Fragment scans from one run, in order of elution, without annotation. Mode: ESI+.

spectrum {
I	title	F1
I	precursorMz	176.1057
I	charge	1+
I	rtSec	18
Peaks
82.0532 <17>
83.0617 <7>
87.0452 <3>
88.0221 <13>
93.0461 <7>
94.0541 <11>
95.0505 <4>
95.0618 <8>
108.0699 <9>
120.0571 <3>
122.0618 <7>
134.0714 <29>
135.0331 <8>
135.0792 <47>
136.0650 <2>
150.0550 <100>
159.1188 <2>
161.0833 <3>
176.1057 <34>
}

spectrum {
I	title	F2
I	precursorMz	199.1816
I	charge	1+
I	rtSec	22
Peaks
81.0710 <10>
83.0868 <25>
93.8856 <5>
95.0867 <7>
97.0659 <7>
97.1023 <7>
100.0772 <61>
111.0453 <7>
111.1180 <7>
114.0561 <11>
153.9419 <6>
199.1807 <100>
}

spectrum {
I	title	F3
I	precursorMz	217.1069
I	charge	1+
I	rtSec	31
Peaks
85.0662 <5>
86.0615 <29>
87.0447 <40>
95.0616 <6>
100.1134 <7>
111.0454 <8>
112.0772 <8>
116.1083 <5>
118.0874 <7>
128.0245 <6>
131.0090 <7>
132.9597 <6>
139.0041 <6>
144.1395 <6>
155.0724 <32>
155.9763 <7>
156.9780 <7>
156.9897 <27>
158.0814 <60>
172.0989 <9>
172.1351 <5>
173.0827 <21>
174.9719 <6>
174.9977 <100>
176.8433 <5>
199.7971 <5>
217.1058 <52>
}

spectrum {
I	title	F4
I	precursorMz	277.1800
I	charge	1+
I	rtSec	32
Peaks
85.0299 <6>
86.0613 <2>
87.0447 <56>
88.0487 <4>
97.0298 <2>
98.9768 <5>
116.9678 <14>
121.9598 <5>
138.0569 <5>
139.9843 <5>
149.0243 <4>
158.9986 <10>
164.0366 <15>
172.0969 <100>
173.1031 <11>
177.0097 <7>
182.9793 <6>
186.9943 <7>
194.0331 <6>
197.9874 <2>
205.0054 <5>
212.0438 <6>
230.9812 <9>
238.0235 <5>
248.9953 <4>
256.0349 <5>
}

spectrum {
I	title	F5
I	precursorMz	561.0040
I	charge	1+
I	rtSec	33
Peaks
143.0030 <2>
158.9979 <5>
161.0143 <12>
168.9827 <4>
179.0249 <3>
186.9913 <81>
187.9980 <8>
202.2604 <2>
205.0020 <89>
206.0077 <4>
212.9725 <3>
223.0156 <4>
230.9813 <51>
231.9874 <3>
248.9917 <100>
249.9995 <10>
267.0063 <11>
299.0110 <3>
332.7374 <2>
343.0033 <9>
365.1115 <3>
368.9945 <4>
386.9948 <38>
402.7698 <2>
404.9988 <25>
406.0058 <5>
}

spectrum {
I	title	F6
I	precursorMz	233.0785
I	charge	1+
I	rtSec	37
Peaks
85.0298 <6>
86.0616 <7>
87.0446 <100>
88.0489 <9>
98.9766 <3>
101.0610 <3>
111.0455 <2>
113.9654 <6>
122.0619 <7>
125.0013 <3>
130.0883 <2>
131.9759 <3>
140.0719 <2>
146.0611 <4>
158.9981 <6>
164.0368 <10>
170.9160 <3>
171.0673 <3>
172.0968 <46>
173.0823 <3>
173.1021 <2>
174.0780 <3>
177.0097 <8>
186.9927 <2>
188.0942 <4>
188.9250 <12>
189.1039 <5>
193.9302 <23>
211.9409 <35>
233.0824 <34>
}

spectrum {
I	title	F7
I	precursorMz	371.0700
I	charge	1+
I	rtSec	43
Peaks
85.0294 <3>
89.0609 <3>
127.0403 <3>
133.0872 <3>
135.0457 <9>
136.0410 <8>
145.0305 <9>
147.0446 <14>
163.0390 <100>
164.0363 <32>
182.0474 <8>
203.0256 <10>
221.0360 <4>
327.2065 <4>
}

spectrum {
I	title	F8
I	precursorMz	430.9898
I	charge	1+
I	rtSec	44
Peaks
90.9490 <12>
104.9648 <15>
111.0456 <15>
122.9748 <4>
127.0763 <7>
146.9767 <4>
155.0702 <100>
160.9904 <3>
170.9765 <16>
172.9897 <26>
173.0807 <27>
178.0524 <15>
184.9556 <3>
188.9865 <7>
202.9678 <4>
216.9827 <30>
217.1099 <15>
219.0196 <4>
242.9603 <5>
252.0531 <5>
263.0106 <7>
266.9713 <4>
266.9981 <7>
305.2860 <4>
310.9877 <5>
}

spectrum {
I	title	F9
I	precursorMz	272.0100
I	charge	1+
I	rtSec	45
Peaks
85.0298 <3>
96.0821 <2>
114.0927 <2>
137.0250 <5>
140.9871 <3>
155.0031 <4>
158.9990 <12>
173.0150 <11>
175.0307 <3>
177.0083 <3>
186.9947 <20>
201.0089 <7>
205.0053 <13>
209.1688 <16>
210.1721 <3>
219.0212 <10>
227.1549 <8>
227.1795 <100>
228.0567 <3>
228.1830 <15>
230.9844 <7>
237.0314 <3>
245.0016 <11>
248.9964 <15>
263.0121 <13>
267.0039 <2>
}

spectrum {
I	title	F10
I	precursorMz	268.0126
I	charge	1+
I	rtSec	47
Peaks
113.9653 <20>
116.9665 <21>
129.9869 <4>
130.9819 <53>
131.9755 <13>
140.9875 <3>
143.0028 <3>
155.0015 <31>
157.0188 <3>
157.0363 <4>
158.9985 <12>
161.0139 <6>
164.0364 <4>
168.9830 <5>
173.0121 <66>
174.0168 <4>
175.0301 <12>
177.0082 <5>
179.9765 <3>
180.0133 <5>
182.9990 <5>
186.9943 <33>
191.0246 <9>
196.9923 <21>
201.0099 <36>
205.0052 <27>
207.9713 <4>
219.0176 <48>
224.9898 <5>
225.9820 <9>
226.0592 <5>
237.0284 <24>
244.9966 <52>
250.9667 <17>
263.0073 <100>
264.0155 <11>
}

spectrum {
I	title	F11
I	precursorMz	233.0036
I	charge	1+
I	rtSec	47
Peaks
85.0296 <4>
86.0616 <3>
87.0446 <100>
88.0228 <4>
88.0487 <9>
97.0292 <2>
98.9765 <5>
100.0778 <2>
111.0450 <4>
113.0612 <3>
113.9647 <4>
116.9869 <4>
128.0716 <3>
130.0880 <13>
136.0406 <5>
139.0038 <3>
155.0719 <4>
158.9861 <5>
158.9987 <22>
164.0364 <29>
165.0400 <3>
171.0669 <4>
172.0968 <45>
173.0830 <5>
173.1022 <12>
176.9958 <3>
177.0099 <12>
186.9927 <8>
187.9290 <3>
188.0942 <5>
188.9270 <5>
189.0157 <16>
193.9326 <16>
205.0043 <6>
210.9518 <3>
211.9412 <19>
}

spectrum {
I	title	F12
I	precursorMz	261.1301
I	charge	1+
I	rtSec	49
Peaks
86.0976 <3>
87.0452 <3>
98.9854 <2>
100.0260 <2>
101.0615 <2>
106.8804 <2>
109.0293 <2>
111.0453 <4>
116.0538 <2>
132.1034 <3>
141.9970 <2>
149.0258 <2>
155.0704 <12>
158.0824 <2>
164.0353 <3>
166.0360 <2>
170.0414 <2>
173.0144 <2>
173.0831 <4>
219.0218 <2>
261.1307 <100>
}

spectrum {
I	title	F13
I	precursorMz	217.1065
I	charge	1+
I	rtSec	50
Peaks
83.0503 <12>
85.0297 <4>
85.0658 <4>
86.0614 <5>
87.0454 <13>
97.0295 <6>
101.0609 <6>
109.0025 <4>
111.0444 <29>
127.0399 <3>
127.0768 <4>
129.0564 <17>
137.0622 <3>
137.8699 <3>
144.1060 <4>
147.0446 <3>
154.9441 <4>
155.0704 <84>
156.0749 <5>
157.0280 <17>
158.0321 <3>
158.0835 <16>
163.0409 <7>
172.0989 <4>
172.9533 <52>
173.0808 <34>
174.0857 <4>
186.0385 <3>
190.0511 <4>
190.9654 <22>
194.9435 <54>
195.9453 <5>
195.9726 <4>
217.1060 <100>
}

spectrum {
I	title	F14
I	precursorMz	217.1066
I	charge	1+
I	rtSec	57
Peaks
83.0506 <14>
85.0659 <3>
86.0610 <3>
87.0453 <15>
89.0612 <3>
95.0621 <3>
98.9775 <3>
101.0608 <5>
111.0456 <29>
124.9921 <3>
129.0562 <18>
135.0452 <4>
136.9324 <3>
143.0043 <3>
144.1032 <4>
147.0455 <4>
154.9430 <12>
155.0703 <82>
156.0755 <13>
157.0261 <29>
158.0305 <5>
158.0822 <10>
161.0135 <4>
163.0394 <34>
172.9526 <58>
173.0807 <37>
174.0850 <4>
181.8123 <4>
185.0155 <4>
190.9651 <23>
194.9433 <68>
195.9454 <6>
199.0993 <4>
212.9559 <6>
217.1058 <100>
}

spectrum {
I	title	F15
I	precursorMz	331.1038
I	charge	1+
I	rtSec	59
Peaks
80.0833 <4>
110.0617 <5>
112.1497 <4>
152.0728 <6>
166.8083 <5>
168.0314 <5>
168.0668 <4>
177.9706 <4>
250.1594 <5>
287.0856 <6>
287.1143 <18>
303.2802 <5>
308.9030 <8>
331.1003 <100>
}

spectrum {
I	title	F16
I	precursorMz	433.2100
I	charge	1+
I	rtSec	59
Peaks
83.0505 <5>
111.0443 <14>
127.0770 <5>
129.0558 <3>
155.0702 <100>
156.0756 <9>
173.0834 <22>
191.1087 <2>
193.0883 <3>
198.0249 <3>
217.1104 <15>
237.1157 <7>
366.0826 <4>
389.1866 <7>
390.1884 <2>
433.2065 <36>
}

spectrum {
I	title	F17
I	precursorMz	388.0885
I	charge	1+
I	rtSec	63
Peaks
111.0456 <2>
135.0456 <4>
145.0288 <9>
155.0724 <18>
163.0390 <100>
164.0446 <11>
173.0828 <5>
207.0677 <5>
}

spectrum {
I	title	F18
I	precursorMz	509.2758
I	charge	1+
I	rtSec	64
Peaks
76.9713 <2>
77.1119 <2>
84.0820 <4>
112.1124 <36>
129.1404 <42>
155.1194 <3>
197.1853 <3>
208.1769 <3>
222.9151 <2>
307.0626 <4>
308.0677 <4>
309.9846 <3>
364.1171 <31>
365.1242 <5>
435.1903 <18>
436.2028 <5>
487.8220 <3>
492.2594 <11>
509.2755 <100>
}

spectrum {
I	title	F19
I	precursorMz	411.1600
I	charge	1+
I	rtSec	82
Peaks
163.9494 <5>
206.0006 <5>
285.1954 <6>
297.1552 <5>
411.1624 <100>
}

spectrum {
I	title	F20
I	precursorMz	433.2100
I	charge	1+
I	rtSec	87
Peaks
83.0506 <11>
111.0457 <14>
113.0608 <2>
127.0761 <2>
129.0555 <3>
155.0703 <100>
156.0739 <11>
163.0398 <2>
173.0679 <3>
173.0834 <21>
191.1091 <5>
193.0881 <3>
198.0250 <3>
217.1109 <14>
219.1047 <6>
237.1125 <10>
272.0263 <3>
389.1881 <8>
433.2073 <30>
}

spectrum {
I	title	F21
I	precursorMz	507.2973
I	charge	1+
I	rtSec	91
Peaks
84.0822 <6>
91.0557 <2>
110.0980 <2>
112.1125 <22>
116.8731 <1>
119.0494 <11>
120.0586 <6>
129.1404 <19>
143.1562 <5>
155.1202 <17>
163.0406 <2>
172.1458 <2>
212.1777 <4>
219.0833 <1>
243.2182 <10>
251.0726 <2>
265.0861 <33>
266.0938 <8>
269.0861 <2>
307.6988 <1>
336.1624 <2>
347.1442 <2>
348.1273 <1>
364.1171 <13>
419.1994 <4>
435.1986 <8>
436.2274 <2>
450.2476 <5>
476.2633 <7>
507.2967 <100>
}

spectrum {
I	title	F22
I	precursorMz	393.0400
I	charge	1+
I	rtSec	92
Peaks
145.0304 <4>
149.0234 <24>
150.0287 <14>
163.0390 <50>
164.0449 <6>
185.0237 <15>
204.0295 <4>
230.9894 <6>
231.0111 <100>
232.0144 <7>
}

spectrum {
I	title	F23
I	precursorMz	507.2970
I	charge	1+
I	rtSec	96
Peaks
84.0822 <3>
89.1090 <1>
91.0554 <1>
100.0770 <1>
112.1125 <11>
113.0724 <1>
119.0495 <9>
120.0578 <6>
129.0452 <1>
129.1403 <3>
143.1557 <2>
146.1500 <1>
155.1201 <12>
163.0414 <5>
172.1459 <2>
212.1788 <5>
243.2180 <8>
244.2229 <1>
247.0768 <1>
251.0747 <1>
265.0859 <29>
266.0894 <6>
269.0837 <1>
289.0124 <1>
336.1654 <4>
364.1240 <3>
419.2048 <4>
420.2046 <1>
435.1985 <1>
436.2313 <3>
450.2455 <4>
464.2631 <4>
476.2530 <7>
477.2627 <2>
507.2965 <100>
}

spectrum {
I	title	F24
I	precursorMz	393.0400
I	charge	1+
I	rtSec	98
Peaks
135.0443 <4>
145.0285 <5>
149.0234 <7>
150.0265 <4>
163.0390 <56>
164.0423 <6>
185.0209 <17>
204.0266 <2>
231.0112 <100>
232.0147 <7>
393.0429 <5>
}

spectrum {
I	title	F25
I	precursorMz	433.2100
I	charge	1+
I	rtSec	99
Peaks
83.0506 <9>
85.0296 <3>
101.0608 <2>
111.0444 <15>
113.0612 <3>
127.0770 <7>
129.0557 <3>
135.0455 <3>
155.0703 <100>
156.0758 <13>
163.0389 <28>
164.0444 <3>
167.0728 <2>
173.0834 <22>
177.0927 <3>
191.1098 <7>
193.0888 <9>
217.1077 <16>
219.1016 <15>
231.0117 <12>
237.1122 <20>
261.1367 <2>
389.1883 <8>
433.2079 <35>
}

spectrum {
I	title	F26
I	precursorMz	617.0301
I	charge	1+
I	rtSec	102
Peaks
100.9922 <6>
112.9921 <4>
131.0034 <16>
132.9826 <14>
145.0301 <7>
149.0144 <15>
150.9916 <43>
158.9987 <18>
162.9942 <4>
163.0391 <100>
169.0042 <13>
177.0070 <31>
190.9892 <13>
202.9897 <5>
207.0195 <5>
209.0002 <15>
218.9993 <10>
219.0191 <5>
220.9972 <21>
229.0031 <4>
236.9858 <4>
237.0070 <68>
238.0133 <7>
239.0108 <5>
247.0159 <5>
255.0221 <31>
264.9867 <41>
273.0326 <19>
282.9972 <27>
295.0172 <5>
313.0270 <4>
322.9952 <7>
334.9970 <5>
436.9924 <6>
454.9974 <64>
456.0108 <6>
}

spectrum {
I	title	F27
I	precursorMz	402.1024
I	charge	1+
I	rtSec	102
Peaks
81.0711 <4>
84.0817 <2>
85.0297 <3>
103.0400 <2>
109.0298 <4>
123.1180 <8>
127.0403 <4>
145.0283 <29>
145.0511 <9>
162.9860 <2>
163.0390 <52>
164.8155 <2>
166.0522 <10>
175.0417 <11>
176.0731 <3>
177.0547 <100>
178.0504 <3>
178.0610 <3>
194.0447 <79>
195.0511 <10>
196.0630 <5>
202.1074 <18>
207.0685 <31>
207.1404 <4>
209.0353 <2>
210.0704 <2>
212.0587 <11>
224.0587 <13>
225.0799 <12>
227.0031 <2>
234.9695 <14>
252.9794 <18>
270.9940 <10>
300.9833 <4>
357.1576 <3>
}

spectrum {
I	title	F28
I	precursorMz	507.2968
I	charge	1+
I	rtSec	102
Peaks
84.0821 <1>
91.0552 <1>
100.0768 <1>
110.0981 <3>
112.1137 <7>
119.0494 <11>
120.0577 <6>
129.1401 <1>
143.1563 <3>
145.0298 <1>
146.0382 <1>
155.1179 <14>
156.1228 <1>
163.0390 <5>
172.1464 <3>
212.1756 <5>
243.1958 <1>
243.2179 <11>
251.0745 <3>
253.0883 <1>
265.0859 <34>
266.0890 <8>
336.1650 <3>
348.1267 <1>
350.1402 <1>
365.1531 <1>
419.2043 <4>
420.2040 <1>
436.2318 <3>
450.2481 <4>
451.2477 <1>
464.2621 <1>
465.2625 <1>
476.2538 <8>
477.2669 <3>
507.2967 <100>
}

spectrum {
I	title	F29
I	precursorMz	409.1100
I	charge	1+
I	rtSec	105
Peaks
80.9157 <14>
133.1022 <19>
145.0306 <21>
163.0411 <86>
185.0450 <71>
203.0530 <100>
229.1216 <46>
248.0569 <90>
348.0583 <15>
391.1996 <16>
}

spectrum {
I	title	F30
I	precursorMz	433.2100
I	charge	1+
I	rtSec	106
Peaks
83.0498 <12>
85.0296 <3>
89.0611 <9>
111.0457 <16>
113.0609 <3>
127.0765 <3>
129.0563 <5>
133.0870 <3>
135.0450 <2>
149.0974 <3>
155.0703 <100>
156.0759 <7>
163.0389 <24>
167.0724 <3>
173.0832 <20>
173.0957 <3>
177.0935 <8>
179.0730 <6>
191.1093 <7>
193.0860 <14>
217.1107 <16>
219.1022 <14>
231.0150 <7>
237.1122 <29>
271.0636 <2>
389.1876 <6>
433.2073 <40>
}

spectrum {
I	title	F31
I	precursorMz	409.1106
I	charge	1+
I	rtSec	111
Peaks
133.1030 <9>
145.0295 <8>
147.0457 <11>
147.9516 <7>
177.0572 <28>
185.0421 <93>
201.0412 <6>
203.0525 <100>
229.1206 <43>
231.1386 <6>
246.0540 <28>
247.0575 <68>
248.0531 <70>
337.2852 <6>
}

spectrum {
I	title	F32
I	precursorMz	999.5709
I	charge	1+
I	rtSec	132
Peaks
119.0507 <3>
155.1180 <7>
212.1789 <3>
243.2216 <3>
265.0858 <16>
266.0940 <3>
336.1635 <2>
450.2476 <3>
464.2619 <3>
476.2544 <5>
493.2809 <13>
494.2856 <5>
507.1909 <3>
507.2279 <4>
507.2965 <100>
508.2992 <34>
509.3111 <3>
}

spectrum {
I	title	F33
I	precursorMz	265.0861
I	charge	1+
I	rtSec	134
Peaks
84.9610 <2>
91.0548 <39>
97.0295 <4>
117.0347 <2>
119.0494 <100>
120.0577 <74>
121.0616 <5>
131.0495 <2>
133.0301 <2>
145.0302 <10>
145.0666 <9>
146.0365 <21>
161.0127 <3>
161.0253 <3>
163.0409 <4>
173.0623 <10>
177.0572 <16>
181.0521 <8>
203.0729 <3>
205.0893 <11>
207.0678 <2>
213.0455 <3>
213.1142 <3>
217.0891 <5>
219.0840 <5>
222.0497 <5>
247.0811 <4>
249.0296 <3>
265.0891 <31>
}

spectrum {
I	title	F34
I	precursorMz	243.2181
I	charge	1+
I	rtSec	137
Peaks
98.9769 <7>
110.9018 <2>
112.1133 <6>
113.0725 <8>
114.0930 <8>
116.9871 <4>
121.1033 <2>
123.1189 <3>
131.0033 <2>
133.0659 <6>
134.9976 <3>
145.0304 <6>
155.0717 <4>
155.1178 <54>
156.0596 <2>
156.1226 <6>
158.1187 <2>
158.9981 <3>
170.0979 <3>
172.1467 <10>
177.0548 <25>
189.0088 <3>
209.1316 <7>
212.1758 <24>
216.1025 <12>
228.1055 <10>
231.0211 <7>
243.2180 <100>
}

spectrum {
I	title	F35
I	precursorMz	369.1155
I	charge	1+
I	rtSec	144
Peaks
81.0345 <3>
85.0299 <9>
89.0607 <2>
91.0556 <6>
97.0298 <5>
105.0711 <2>
107.0502 <2>
109.0299 <9>
119.0508 <6>
121.0661 <3>
127.0392 <16>
133.0659 <5>
137.0612 <3>
145.0304 <27>
145.0509 <2>
147.0440 <13>
149.0498 <3>
149.0617 <8>
161.0614 <2>
163.0412 <9>
167.0727 <10>
175.0392 <49>
176.0446 <6>
177.0547 <77>
178.0606 <8>
193.0887 <8>
201.0394 <3>
203.0548 <2>
207.0651 <100>
208.0696 <14>
239.0920 <4>
287.0582 <2>
351.1113 <3>
}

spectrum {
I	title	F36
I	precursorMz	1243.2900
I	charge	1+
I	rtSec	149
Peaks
324.0251 <4>
325.0321 <3>
331.0996 <17>
332.1110 <2>
632.9919 <3>
633.1426 <100>
634.1457 <32>
635.1483 <4>
}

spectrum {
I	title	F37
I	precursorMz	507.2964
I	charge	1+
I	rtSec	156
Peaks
86.0975 <2>
91.0555 <1>
93.0343 <1>
100.0772 <4>
112.1135 <1>
119.0496 <8>
120.0583 <3>
121.0653 <1>
125.8758 <1>
143.1560 <4>
149.0615 <3>
155.1180 <14>
163.0409 <1>
169.1346 <2>
171.1509 <1>
177.0574 <4>
181.0871 <1>
191.0726 <2>
209.0815 <7>
237.0796 <4>
243.2218 <4>
251.0699 <9>
265.0858 <25>
266.0926 <4>
315.0554 <1>
322.1481 <2>
347.0172 <1>
406.9948 <4>
419.1966 <8>
420.2080 <1>
425.0039 <1>
450.2477 <4>
451.2466 <2>
490.2785 <5>
491.2816 <2>
507.2966 <100>
}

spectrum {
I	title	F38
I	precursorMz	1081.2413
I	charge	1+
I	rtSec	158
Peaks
308.0348 <2>
309.0382 <2>
331.1058 <15>
332.1069 <2>
487.0917 <5>
617.0040 <2>
617.1476 <100>
618.1506 <32>
619.1630 <2>
}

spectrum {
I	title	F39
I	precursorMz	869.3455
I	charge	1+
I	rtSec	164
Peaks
166.0887 <5>
204.0655 <19>
273.1280 <7>
289.1229 <4>
315.1396 <5>
333.1443 <100>
334.1475 <19>
351.1552 <9>
472.1559 <2>
657.2700 <2>
}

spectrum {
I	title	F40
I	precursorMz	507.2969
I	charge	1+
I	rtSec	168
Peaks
81.0346 <2>
85.0297 <2>
91.0555 <2>
100.0769 <4>
106.0428 <5>
109.0299 <4>
119.0506 <5>
120.0585 <5>
121.0650 <8>
127.0407 <6>
131.0507 <4>
148.0539 <9>
149.0598 <19>
153.0930 <4>
155.1178 <9>
162.0334 <5>
163.0392 <14>
163.0776 <5>
177.0546 <24>
181.0860 <8>
191.0703 <21>
209.0841 <29>
210.0902 <6>
237.0754 <100>
238.0790 <12>
243.2203 <3>
251.0730 <4>
265.0859 <20>
266.0934 <5>
301.0394 <5>
303.0497 <45>
304.0586 <9>
347.0756 <23>
419.2034 <6>
450.2474 <5>
507.2963 <85>
}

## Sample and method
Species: Zea mays
Acquired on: Q-Exactive
Health: infected
Method: Q-Exactive LC-MS/MS
Title: 3D-Maize I
Keywords: Maize, Metabolomics, LC-MS/MS
